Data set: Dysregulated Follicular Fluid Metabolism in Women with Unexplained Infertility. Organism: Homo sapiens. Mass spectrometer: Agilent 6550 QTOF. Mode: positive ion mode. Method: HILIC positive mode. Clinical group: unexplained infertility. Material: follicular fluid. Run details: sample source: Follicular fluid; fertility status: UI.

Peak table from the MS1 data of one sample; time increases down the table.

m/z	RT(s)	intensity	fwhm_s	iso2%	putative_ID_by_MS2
151.0594	170	2.2e4	25	-
348.1163	180	1.8e4	43	-
776.5055	182	1.4e4	61	-
152.0198	189	1.4e4	39	-
114.0651	192	4.6e6	36	-
136.0466	192	1.6e5	33	-
249.1043	192	5.0e4	29	-
227.1230	193	1.1e5	29	1	C8H15N6O2+
416.2234	205	1.9e4	26	-
343.2920	213	1.1e4	31	-
137.0689	222	4.0e4	58	-
128.0690	237	3.7e4	40	-
186.1105	237	3.2e4	40	-
100.0747	237	1.3e4	52	-
137.0440	243	9.6e4	32	-
112.0749	248	1.4e4	59	-
112.0490	252	2.9e4	34	-
585.3693	252	2.2e4	21	-
537.5301	252	1.8e4	89	-
155.0523	252	1.4e4	29	-
300.1524	252	1.4e4	34	-
170.1240	252	1.0e4	145	-
250.9852	258	2.2e4	46	-
129.1008	258	1.2e4	62	-
249.0741	261	4.0e4	75	5
565.5610	261	1.4e4	88	12
275.1009	261	1.2e4	63	-
342.2603	261	1.1e4	21	-
166.0704	266	8.6e4	25	3
217.0955	266	2.2e4	17	-
455.1142	266	2.1e4	25	-
126.1007	266	1.5e4	102	-
609.2757	269	1.0e5	50	7	C33H41N2O9+
314.2295	269	5.0e4	24	-
316.2449	269	4.4e4	20	-
118.0855	269	4.1e4	126	-
134.0697	269	2.7e4	48	-
318.1883	269	1.4e4	16	-
125.0697	269	1.1e4	62	-
158.0614	269	1.1e4	53	-
